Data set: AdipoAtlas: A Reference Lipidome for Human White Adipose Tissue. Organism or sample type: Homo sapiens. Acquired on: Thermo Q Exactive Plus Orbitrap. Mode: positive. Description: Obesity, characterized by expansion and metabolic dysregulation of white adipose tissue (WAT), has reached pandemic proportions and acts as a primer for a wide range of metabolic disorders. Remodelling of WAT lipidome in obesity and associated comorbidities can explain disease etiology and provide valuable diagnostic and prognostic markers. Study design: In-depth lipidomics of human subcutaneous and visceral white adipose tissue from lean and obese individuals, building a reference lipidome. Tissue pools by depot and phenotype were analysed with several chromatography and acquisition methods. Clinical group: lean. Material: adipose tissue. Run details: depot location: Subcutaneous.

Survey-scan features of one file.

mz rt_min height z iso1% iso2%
766.523 10.17 2.4e6 2 89 -
524.345 10.17 8.6e5 1 29 32
362.236 10.17 5.0e5 - - -
492.383 10.18 2.0e6 1 27 -
389.197 10.18 1.6e6 1 23 -
125.986 10.18 1.5e6 - - -
491.386 10.18 5.3e5 - - -
693.435 10.18 5.2e5 - - -
146.980 10.20 3.9e6 - - -
159.030 10.20 7.9e5 - - -
193.086 10.21 1.1e6 - - -
433.331 10.22 2.5e6 1 31 -
744.510 10.22 2.0e6 2 97 -
159.011 10.22 1.1e6 - - -
501.355 10.22 5.2e5 - - -
149.023 10.23 5.6e6 - - -
114.092 10.23 1.3e6 - - -
164.921 10.23 9.0e5 - - -
186.044 10.23 8.4e5 - - -
457.185 10.23 6.2e5 - - -
400.378 10.24 1.5e6 1 33 -
395.214 10.25 1.7e6 1 23 -
422.360 10.25 8.5e5 - - -
551.425 10.25 8.0e5 - - -
392.373 10.28 8.2e5 1 27 -
118.065 10.29 2.1e6 - - -
103.956 10.29 1.5e6 - - -
332.292 10.29 1.1e6 1 28 -
396.383 10.29 1.0e6 1 31 -
160.023 10.29 5.8e5 - - -
141.000 10.30 3.7e6 - - -
105.954 10.30 6.7e5 - - -
279.159 10.32 2.1e6 1 16 -
214.084 10.32 9.4e5 - - -
167.034 10.32 7.0e5 1 11 -
722.497 10.33 1.8e6 - - -
437.345 10.33 6.7e5 1 18 -
436.342 10.36 2.5e6 - - -
146.980 10.37 4.9e6 - - -
549.409 10.37 3.6e6 1 41 -
567.420 10.37 2.7e6 1 43 8
429.240 10.37 2.4e6 1 27 7
722.998 10.37 1.5e6 2 47 -
114.092 10.37 1.3e6 - - -
177.055 10.38 1.3e6 - - -
214.084 10.40 1.0e6 - - -
700.484 10.44 1.5e6 2 77 -
565.404 10.44 8.4e5 1 49 -
159.011 10.48 9.6e5 - - -
103.956 10.51 1.3e6 - - -
678.471 10.51 1.1e6 2 70 -
159.011 10.51 1.0e6 - - -
223.096 10.52 7.1e5 - - -
393.297 10.55 3.2e6 1 26 3
388.342 10.55 1.5e6 - - -
416.373 10.55 7.3e5 1 21 -
409.271 10.55 6.4e5 1 26 9
401.341 10.58 1.0e6 - - -
656.458 10.59 7.6e5 1 35 -
214.084 10.59 1.0e6 - - -
121.966 10.59 7.4e5 - - -
656.959 10.61 6.4e5 - - -
103.956 10.62 1.4e6 - - -
214.084 10.65 9.8e5 - - -
374.282 10.66 1.8e6 1 20 8
359.311 10.66 1.0e6 - - -
381.384 10.66 7.7e5 1 25 -
337.329 10.68 6.0e6 1 13 -
358.308 10.68 4.5e6 - - -
177.055 10.68 1.4e6 - - -
634.445 10.68 6.0e5 2 71 -
319.299 10.69 1.0e6 - - -
125.986 10.70 1.2e6 - - -
159.011 10.71 1.0e6 - - -
637.468 10.72 5.7e5 2 80 -
121.966 10.74 7.1e5 - - -
612.432 10.76 5.2e5 - - -
350.305 10.77 6.6e5 - - -
103.956 10.78 1.5e6 - - -
342.337 10.78 9.4e5 1 26 -
615.455 10.78 6.5e5 2 85 -
141.000 10.79 3.5e6 - - -
325.310 10.79 9.7e5 1 24 -
625.439 10.79 5.1e5 2 68 -
214.095 10.79 1.1e6 - - -
381.297 10.80 4.0e6 1 24 3
214.084 10.81 9.9e5 - - -
593.442 10.85 8.2e5 2 77 -
423.347 10.86 7.4e5 1 27 -
348.347 10.89 1.2e6 1 21 -
658.449 10.89 7.7e5 - - -
331.321 10.89 6.2e5 - - -
673.124 10.89 5.1e5 3 97 -
571.429 10.91 1.1e6 2 58 -
658.783 10.91 8.1e5 - - -
603.426 10.91 6.7e5 2 76 -
214.084 10.92 1.0e6 - - -
216.923 10.93 7.4e5 - - -
141.000 10.94 3.7e6 - - -
223.096 10.94 7.4e5 - - -
